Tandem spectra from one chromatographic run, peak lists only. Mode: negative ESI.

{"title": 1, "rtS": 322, "peaks": [[318.2, 10], [322.8, 10], [340.9, 15], [357.3, 15], [378.1, 14], [398.0, 15], [410.1, 14], [480.4, 41], [517.4, 23], [540.2, 100], [620.8, 13], [763.0, 11]]}

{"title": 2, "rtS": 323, "peaks": [[302.3, 45], [321.3, 32], [341.0, 39], [359.1, 100], [385.7, 7], [399.0, 34], [410.4, 23], [420.0, 27], [452.5, 9], [469.3, 18], [481.2, 75], [490.7, 11], [511.8, 9], [532.9, 14], [540.6, 61], [545.4, 11], [619.1, 52], [637.4, 11]]}

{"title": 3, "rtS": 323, "peaks": [[315.2, 42], [319.0, 11], [322.5, 39], [335.4, 37], [358.6, 51], [405.2, 12], [429.4, 35], [450.0, 14], [472.0, 14], [480.1, 19], [518.0, 37], [540.3, 100], [619.8, 9]]}

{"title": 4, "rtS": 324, "peaks": [[301.8, 11], [323.8, 31], [335.6, 37], [363.0, 74], [382.0, 6], [388.8, 15], [443.6, 15], [480.1, 15], [488.0, 6], [540.2, 100], [619.2, 6], [791.6, 15]]}

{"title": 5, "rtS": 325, "peaks": [[302.4, 14], [323.4, 7], [339.4, 5], [342.0, 16], [359.0, 100], [378.4, 14], [386.6, 39], [399.2, 23], [406.5, 41], [452.2, 14], [491.4, 11], [512.0, 32], [530.0, 16], [540.2, 76], [618.9, 22], [804.5, 9]]}

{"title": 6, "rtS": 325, "peaks": [[303.2, 21], [334.1, 38], [342.8, 29], [358.8, 100], [406.5, 4], [419.4, 12], [445.3, 50], [470.0, 17], [480.1, 27], [499.6, 10], [512.6, 29], [540.5, 85], [778.0, 46]]}

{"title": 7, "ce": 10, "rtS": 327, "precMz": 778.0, "peaks": [[327.0, 15], [351.0, 15], [371.9, 75], [379.0, 15], [388.1, 14], [398.0, 15], [440.9, 20], [456.0, 15], [458.0, 14], [476.0, 17], [498.9, 28], [533.9, 16], [542.9, 15], [573.9, 19], [593.8, 30], [597.9, 14], [618.0, 14], [710.0, 18], [737.9, 41], [757.9, 46], [759.9, 20], [777.9, 100]]}

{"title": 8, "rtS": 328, "peaks": [[303.5, 7], [322.7, 28], [337.1, 10], [358.8, 48], [382.5, 14], [405.0, 5], [408.8, 7], [427.4, 8], [453.2, 7], [481.3, 5], [487.2, 5], [540.3, 100], [738.0, 6]]}

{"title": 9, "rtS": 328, "peaks": [[301.6, 41], [320.0, 20], [338.9, 100], [342.6, 29], [383.3, 7], [405.6, 49], [418.0, 44], [427.7, 7], [445.2, 12], [471.0, 44], [480.0, 41], [514.5, 5], [540.1, 95], [554.5, 59], [574.7, 83], [717.8, 22], [778.2, 73], [804.7, 7]]}

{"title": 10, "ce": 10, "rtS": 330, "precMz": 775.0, "peaks": [[359.2, 27], [415.0, 29], [416.9, 26], [462.9, 31], [476.9, 33], [482.9, 55], [503.0, 25], [529.0, 29], [530.9, 27], [570.9, 61], [589.0, 27], [590.9, 36], [607.0, 25], [611.0, 38], [630.9, 29], [654.9, 39], [674.9, 29], [694.9, 34], [715.0, 36], [734.8, 26], [754.9, 48], [774.9, 100]]}

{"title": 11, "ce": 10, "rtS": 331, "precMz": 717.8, "peaks": [[341.1, 16], [418.9, 19], [427.9, 32], [438.0, 18], [464.9, 28], [468.9, 19], [493.9, 49], [494.5, 27], [512.0, 21], [528.9, 17], [531.0, 18], [531.8, 21], [534.0, 18], [556.0, 22], [569.8, 20], [574.0, 18], [618.0, 25], [637.9, 28], [658.0, 46], [677.8, 18], [698.0, 26], [717.9, 100]]}

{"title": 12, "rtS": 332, "peaks": [[301.3, 31], [322.0, 37], [340.4, 100], [354.0, 6], [358.6, 15], [385.8, 12], [394.9, 18], [405.3, 12], [426.8, 38], [441.9, 11], [445.5, 8], [466.2, 6], [480.2, 22], [533.4, 9], [540.6, 25], [611.0, 32], [713.7, 5], [804.0, 25], [808.6, 9]]}

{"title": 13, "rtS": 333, "peaks": [[340.2, 26], [387.6, 21], [395.0, 39], [418.5, 61], [431.4, 100], [447.4, 16], [488.8, 24], [524.5, 16], [540.7, 97], [618.2, 82], [731.1, 32]]}

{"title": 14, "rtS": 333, "peaks": [[322.5, 24], [329.6, 21], [338.7, 21], [360.1, 48], [381.0, 28], [398.1, 38], [422.2, 93], [446.3, 10], [481.0, 21], [532.5, 100], [540.5, 48], [805.5, 14]]}

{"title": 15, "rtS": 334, "peaks": [[303.5, 19], [314.7, 16], [320.5, 100], [334.2, 62], [338.8, 22], [344.6, 16], [358.9, 32], [368.8, 11], [374.6, 14], [396.8, 24], [405.1, 59], [433.3, 8], [448.6, 14], [463.9, 86], [490.7, 8], [507.6, 14], [532.0, 22], [540.2, 86], [777.2, 38], [805.8, 11]]}

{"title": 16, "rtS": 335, "peaks": [[322.0, 19], [358.8, 55], [375.4, 29], [392.0, 29], [404.6, 60], [421.7, 24], [468.7, 64], [480.8, 40], [540.3, 100], [574.8, 19], [668.4, 12], [759.8, 12]]}

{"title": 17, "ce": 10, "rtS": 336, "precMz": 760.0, "peaks": [[153.1, 54], [255.2, 63], [331.0, 44], [385.9, 49], [391.2, 50], [409.2, 72], [437.2, 58], [443.0, 95], [473.0, 42], [524.3, 44], [536.0, 58], [544.1, 63], [595.9, 50], [599.9, 51], [619.9, 50], [659.9, 78], [673.4, 79], [699.8, 44], [719.9, 72], [739.9, 44], [759.9, 100], [760.3, 63]]}

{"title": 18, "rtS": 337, "peaks": [[319.4, 47], [340.0, 27], [354.6, 16], [359.0, 56], [382.8, 100], [386.9, 31], [398.8, 16], [402.7, 16], [407.0, 36], [430.0, 18], [446.5, 73], [512.2, 9], [540.6, 29], [598.7, 18]]}

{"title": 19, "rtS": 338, "peaks": [[314.7, 12], [320.0, 48], [340.0, 16], [358.9, 56], [362.8, 72], [377.9, 60], [463.0, 8], [466.0, 16], [480.3, 24], [540.7, 100], [556.5, 48], [595.3, 32]]}

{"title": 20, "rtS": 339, "peaks": [[302.9, 71], [322.5, 24], [340.0, 71], [358.8, 100], [368.5, 47], [379.3, 82], [388.0, 53], [403.4, 53], [412.0, 24], [424.2, 24], [464.3, 18], [471.5, 59], [480.7, 18], [515.0, 53], [531.9, 35], [540.6, 71], [581.5, 12], [704.3, 35], [715.5, 76], [778.6, 35], [805.5, 94]]}

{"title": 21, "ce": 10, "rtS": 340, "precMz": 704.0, "peaks": [[336.0, 20], [347.0, 39], [357.0, 16], [370.0, 15], [380.1, 19], [390.0, 23], [401.0, 15], [429.9, 17], [435.9, 16], [452.0, 19], [476.0, 15], [482.9, 22], [543.9, 16], [559.9, 23], [563.9, 27], [603.9, 25], [623.9, 25], [643.9, 17], [663.9, 20], [684.0, 33], [685.9, 28], [703.9, 100]]}

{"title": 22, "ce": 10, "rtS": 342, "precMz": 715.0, "peaks": [[309.0, 17], [339.0, 17], [429.0, 19], [432.9, 18], [434.9, 27], [443.0, 17], [489.0, 18], [490.9, 43], [510.9, 44], [526.9, 19], [530.9, 28], [554.9, 21], [569.1, 23], [570.9, 32], [574.9, 28], [594.9, 19], [597.0, 21], [614.9, 42], [634.9, 22], [654.9, 19], [694.9, 55], [714.9, 100]]}

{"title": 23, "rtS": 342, "peaks": [[315.6, 21], [321.0, 27], [338.0, 44], [350.5, 58], [354.5, 12], [359.6, 21], [379.8, 15], [401.8, 46], [425.0, 100], [454.9, 56], [532.2, 40], [540.8, 75], [609.5, 4], [673.7, 29], [805.8, 21]]}

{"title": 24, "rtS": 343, "peaks": [[301.4, 26], [319.1, 44], [338.9, 15], [358.7, 72], [387.6, 26], [419.0, 92], [445.7, 26], [481.0, 31], [484.0, 5], [491.0, 21], [512.0, 100], [530.6, 26], [540.9, 64], [747.0, 54], [778.6, 31]]}

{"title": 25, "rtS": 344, "peaks": [[319.1, 62], [338.8, 11], [359.0, 11], [362.4, 16], [369.2, 11], [381.4, 10], [387.6, 16], [399.3, 5], [404.0, 13], [420.0, 26], [444.5, 66], [464.0, 39], [531.4, 10], [541.4, 100], [552.0, 7], [590.0, 34], [676.0, 13], [790.0, 39]]}

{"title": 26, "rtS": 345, "peaks": [[301.2, 98], [314.6, 20], [322.8, 12], [358.0, 34], [386.5, 71], [406.7, 100], [414.3, 20], [445.0, 20], [453.5, 34], [480.5, 10], [512.4, 12], [540.2, 66], [554.4, 24], [741.8, 10], [779.0, 20], [804.8, 37]]}

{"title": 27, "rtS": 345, "peaks": [[323.4, 65], [340.0, 8], [358.9, 100], [379.3, 65], [386.8, 31], [398.7, 27], [410.8, 16], [418.9, 22], [438.0, 16], [450.0, 18], [468.9, 27], [487.0, 29], [491.6, 39], [540.5, 22]]}

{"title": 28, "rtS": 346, "peaks": [[316.0, 22], [322.8, 83], [341.0, 31], [345.5, 8], [358.5, 100], [363.4, 17], [369.7, 50], [378.0, 11], [382.4, 56], [389.0, 17], [393.2, 22], [403.5, 83], [414.3, 42], [417.8, 78], [426.7, 8], [532.6, 14], [540.6, 25], [629.0, 31], [695.3, 8], [923.4, 17]]}

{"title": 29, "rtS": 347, "peaks": [[322.7, 70], [338.8, 19], [344.5, 11], [355.0, 5], [358.9, 68], [400.6, 32], [468.0, 81], [475.5, 38], [481.1, 38], [530.5, 43], [540.4, 100], [551.5, 16], [574.0, 49], [694.2, 22], [778.4, 14], [804.9, 22]]}

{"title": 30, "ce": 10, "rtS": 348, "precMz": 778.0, "peaks": [[301.4, 25], [353.1, 32], [372.9, 27], [390.9, 36], [408.0, 26], [421.9, 27], [433.9, 25], [435.1, 25], [440.9, 32], [460.9, 66], [476.0, 33], [511.9, 32], [533.9, 33], [553.9, 36], [573.9, 47], [597.9, 26], [653.9, 45], [657.8, 33], [697.9, 45], [699.8, 27], [757.9, 60], [777.9, 100]]}

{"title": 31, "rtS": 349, "peaks": [[301.4, 46], [313.8, 22], [320.8, 17], [343.5, 5], [358.6, 12], [379.3, 20], [385.2, 39], [399.8, 10], [404.0, 20], [418.3, 7], [429.9, 100], [471.3, 44], [495.4, 15], [532.4, 22], [540.6, 22], [618.7, 7], [731.0, 59]]}

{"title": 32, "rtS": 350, "peaks": [[322.2, 100], [398.9, 79], [430.8, 19], [443.4, 42], [453.0, 14], [492.8, 19], [497.4, 23], [532.7, 7], [540.8, 60], [558.3, 14], [694.3, 7]]}

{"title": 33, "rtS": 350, "peaks": [[302.0, 13], [319.6, 17], [340.9, 100], [358.7, 40], [362.9, 53], [378.3, 10], [384.7, 83], [390.6, 17], [515.2, 13], [540.3, 10], [548.0, 30], [604.5, 40], [791.1, 23], [804.5, 43]]}

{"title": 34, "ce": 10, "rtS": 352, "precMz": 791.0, "peaks": [[375.0, 35], [432.9, 29], [436.9, 35], [439.2, 35], [449.1, 32], [461.0, 27], [463.0, 27], [490.9, 27], [500.9, 35], [507.0, 52], [510.9, 30], [512.9, 55], [526.9, 32], [538.9, 35], [586.9, 53], [606.9, 60], [627.0, 40], [670.9, 32], [730.8, 54], [750.9, 85], [772.8, 41], [790.9, 100]]}

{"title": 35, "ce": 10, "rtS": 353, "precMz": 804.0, "peaks": [[281.2, 60], [309.0, 72], [311.0, 47], [435.9, 33], [482.0, 84], [495.9, 35], [499.9, 61], [575.9, 77], [580.0, 37], [585.9, 53], [589.9, 63], [619.9, 35], [635.8, 37], [659.9, 86], [663.9, 53], [683.8, 37], [723.9, 37], [743.9, 56], [744.5, 77], [763.9, 49], [783.9, 79], [803.9, 100]]}

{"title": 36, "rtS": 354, "peaks": [[314.5, 25], [339.6, 100], [359.0, 39], [378.5, 27], [398.9, 19], [405.5, 31], [419.3, 15], [506.0, 17], [511.8, 7], [540.9, 16], [555.8, 17], [718.8, 11], [749.4, 11]]}

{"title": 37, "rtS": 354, "peaks": [[318.0, 100], [339.4, 25], [342.8, 50], [358.7, 50], [363.1, 44], [372.4, 28], [383.4, 33], [403.0, 50], [406.8, 22], [445.3, 8], [458.2, 28], [491.3, 8], [532.2, 39], [540.2, 25], [562.9, 72], [606.1, 17], [623.0, 11], [777.0, 22]]}

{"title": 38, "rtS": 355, "peaks": [[302.1, 48], [319.1, 100], [339.0, 24], [343.1, 46], [359.2, 22], [379.3, 84], [387.0, 18], [413.5, 42], [418.2, 20], [446.0, 34], [527.2, 8], [540.0, 16], [562.0, 8], [695.0, 8], [778.0, 8]]}

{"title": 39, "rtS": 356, "peaks": [[301.2, 11], [315.3, 39], [323.0, 75], [338.9, 19], [343.1, 28], [347.7, 56], [358.6, 89], [362.8, 22], [369.6, 28], [385.2, 22], [399.0, 33], [403.4, 17], [418.5, 19], [444.2, 100], [464.0, 11], [480.2, 14], [491.7, 22], [540.3, 47], [573.3, 8]]}

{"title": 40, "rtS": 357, "peaks": [[301.6, 55], [319.8, 25], [338.8, 80], [358.6, 20], [403.9, 29], [419.0, 100], [432.7, 27], [459.4, 12], [494.6, 24], [532.2, 16], [540.1, 14], [642.0, 16], [778.0, 24]]}

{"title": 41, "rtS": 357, "peaks": [[301.2, 50], [314.5, 41], [321.5, 6], [342.2, 56], [358.4, 78], [363.8, 12], [371.5, 53], [378.4, 100], [385.5, 69], [390.6, 16], [403.6, 31], [418.4, 28], [426.5, 25], [435.2, 25], [446.6, 59], [457.0, 25], [528.0, 38], [540.2, 12], [593.1, 38], [648.8, 47], [779.7, 44], [804.7, 9]]}

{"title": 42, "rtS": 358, "peaks": [[341.3, 24], [358.7, 100], [377.0, 24], [382.8, 25], [405.3, 14], [418.8, 5], [427.2, 9], [438.9, 12], [540.1, 36], [612.5, 11], [748.0, 9]]}

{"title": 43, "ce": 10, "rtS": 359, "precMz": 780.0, "peaks": [[301.0, 25], [323.0, 29], [357.0, 33], [358.9, 29], [372.9, 31], [390.9, 33], [400.0, 33], [405.9, 25], [423.9, 46], [431.0, 44], [450.1, 25], [457.9, 25], [479.0, 33], [497.9, 27], [516.0, 38], [595.9, 29], [600.0, 29], [667.9, 29], [679.9, 52], [699.9, 33], [759.9, 33], [779.9, 100]]}

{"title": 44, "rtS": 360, "peaks": [[322.4, 88], [342.9, 100], [357.4, 62], [366.6, 23], [379.5, 85], [418.8, 31], [439.4, 23], [479.4, 23], [491.2, 27], [564.8, 31], [824.0, 15]]}

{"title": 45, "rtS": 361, "peaks": [[314.6, 16], [321.1, 36], [340.0, 18], [343.0, 22], [358.7, 29], [387.0, 67], [399.8, 16], [407.5, 4], [418.9, 100], [447.4, 18], [450.7, 49], [462.0, 18], [532.2, 9], [761.4, 13], [779.2, 9], [806.7, 7]]}

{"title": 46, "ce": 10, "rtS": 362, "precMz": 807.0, "peaks": [[389.1, 52], [439.0, 51], [472.9, 28], [476.9, 48], [493.0, 32], [494.9, 62], [502.9, 40], [522.9, 33], [539.0, 31], [558.8, 28], [560.9, 34], [562.9, 44], [564.9, 31], [582.9, 82], [623.0, 64], [642.9, 41], [667.0, 39], [682.9, 31], [746.9, 41], [787.0, 48], [788.8, 50], [806.9, 100]]}

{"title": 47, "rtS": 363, "peaks": [[315.2, 56], [320.8, 56], [339.0, 100], [342.0, 17], [350.8, 11], [419.6, 25], [423.5, 14], [453.2, 56], [540.4, 14], [615.6, 14], [665.6, 25]]}

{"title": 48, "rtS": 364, "peaks": [[319.2, 24], [343.0, 47], [359.1, 100], [377.8, 15], [389.4, 22], [398.8, 6], [458.0, 18], [470.2, 34], [534.0, 18], [805.3, 12]]}

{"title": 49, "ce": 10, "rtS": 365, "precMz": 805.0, "peaks": [[299.0, 29], [409.0, 37], [449.0, 27], [455.0, 25], [480.9, 27], [490.9, 23], [521.0, 38], [534.9, 24], [536.9, 25], [540.9, 25], [560.9, 43], [580.9, 44], [641.0, 26], [644.9, 38], [658.9, 27], [664.9, 23], [724.9, 30], [744.8, 26], [764.9, 33], [784.9, 54], [786.8, 25], [804.9, 100]]}

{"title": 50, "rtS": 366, "peaks": [[323.7, 9], [334.9, 55], [342.8, 88], [358.8, 85], [398.9, 24], [411.6, 15], [477.0, 27], [530.8, 24], [670.2, 30], [780.0, 100], [803.3, 9]]}

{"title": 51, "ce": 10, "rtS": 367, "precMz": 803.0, "peaks": [[377.0, 22], [379.0, 23], [387.0, 26], [403.0, 37], [469.0, 20], [488.9, 22], [494.9, 22], [523.1, 23], [539.0, 21], [558.9, 30], [562.8, 24], [578.9, 32], [583.0, 24], [597.0, 34], [599.0, 30], [600.9, 23], [638.9, 21], [642.9, 27], [722.9, 19], [742.8, 22], [782.9, 44], [802.8, 100]]}

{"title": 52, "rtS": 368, "peaks": [[302.9, 27], [322.4, 24], [340.9, 93], [352.8, 22], [359.0, 51], [366.5, 5], [376.0, 27], [388.6, 24], [402.9, 61], [449.3, 7], [453.7, 34], [468.8, 90], [492.6, 15], [502.7, 29], [517.9, 29], [531.9, 100], [716.5, 5]]}

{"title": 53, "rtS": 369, "peaks": [[302.7, 39], [315.6, 28], [323.2, 28], [340.6, 53], [359.0, 100], [365.8, 42], [388.1, 64], [406.4, 14], [427.3, 8], [471.2, 42], [510.0, 58], [692.5, 6], [791.8, 42], [884.6, 14]]}

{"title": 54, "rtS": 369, "peaks": [[301.5, 39], [321.5, 27], [326.3, 6], [351.0, 8], [358.6, 12], [379.0, 12], [386.7, 27], [413.2, 16], [444.0, 18], [452.6, 24], [475.0, 29], [540.4, 35], [779.0, 100]]}

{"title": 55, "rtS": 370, "peaks": [[302.2, 60], [319.4, 13], [339.1, 34], [358.9, 100], [446.2, 21], [540.1, 68], [557.8, 9], [577.5, 4], [610.0, 9], [630.2, 26], [721.2, 32], [761.3, 6], [927.1, 13]]}

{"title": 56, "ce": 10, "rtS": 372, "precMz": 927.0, "peaks": [[329.1, 55], [374.9, 98], [398.9, 52], [414.9, 52], [417.0, 52], [468.9, 65], [471.0, 90], [475.0, 52], [476.9, 60], [480.0, 52], [521.0, 67], [552.9, 65], [556.9, 77], [638.9, 88], [642.9, 100], [644.9, 70], [662.9, 75], [742.9, 95], [763.1, 52], [846.7, 98], [866.9, 60], [926.9, 60]]}

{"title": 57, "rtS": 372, "peaks": [[321.0, 74], [326.6, 19], [358.8, 67], [430.0, 15], [444.6, 22], [461.2, 100], [469.5, 7], [492.2, 52], [513.3, 52], [526.0, 33], [535.6, 19], [577.0, 15], [580.8, 26], [610.0, 15]]}

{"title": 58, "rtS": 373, "peaks": [[319.1, 52], [338.4, 32], [358.9, 100], [379.1, 84], [388.0, 65], [401.6, 55], [434.5, 6], [489.6, 39], [690.0, 26], [702.0, 29], [778.6, 16]]}

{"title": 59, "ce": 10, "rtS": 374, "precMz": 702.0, "peaks": [[314.0, 32], [323.0, 46], [385.0, 42], [387.9, 22], [389.9, 30], [448.9, 26], [451.9, 25], [475.9, 26], [477.9, 36], [508.0, 41], [518.0, 58], [528.9, 52], [537.9, 25], [542.0, 34], [578.0, 35], [581.9, 23], [601.9, 22], [637.8, 25], [642.0, 25], [661.9, 45], [682.0, 22], [701.9, 100]]}

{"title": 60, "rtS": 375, "peaks": [[302.1, 63], [359.3, 93], [378.8, 60], [400.7, 100], [414.8, 17], [419.6, 20], [425.8, 50], [443.8, 13], [511.5, 7], [531.8, 53], [681.0, 60], [777.2, 33]]}

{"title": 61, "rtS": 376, "peaks": [[302.9, 100], [320.7, 54], [334.3, 21], [339.3, 71], [342.2, 18], [358.7, 89], [368.3, 11], [382.0, 29], [386.0, 57], [451.6, 21], [534.9, 21], [540.2, 43], [554.0, 75], [587.4, 21], [718.5, 14], [806.5, 14]]}

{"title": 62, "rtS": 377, "peaks": [[302.8, 36], [321.0, 20], [342.7, 32], [359.1, 100], [384.6, 14], [398.7, 64], [403.9, 25], [451.8, 36], [464.7, 7], [479.4, 14], [531.6, 16], [555.4, 25], [574.4, 11], [594.4, 23]]}

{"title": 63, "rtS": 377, "peaks": [[319.2, 38], [323.8, 48], [337.0, 100], [343.4, 48], [358.5, 43], [376.8, 43], [381.5, 19], [386.0, 67], [403.4, 57], [410.9, 76], [423.7, 67], [452.0, 71], [525.6, 48], [552.6, 29], [777.0, 29], [806.0, 33]]}

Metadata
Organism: Mus musculus
Instrument: ABI Sciex 5500 QTrap
Time: embryonic day 18.5
Method: precursor scan 255, negative mode, C18
Genotype: Gpx4 knockout
Material: embryonic eye lens
Sample: sample source: Eye lens tissue; chromatography: Reversed phase; Thermo Accucore C18 (100 x 4.6mm, 2um)
Title: Deficiency in glutathione peroxidase 4 (GPX4) results in abnormal lens development and newborn cataract
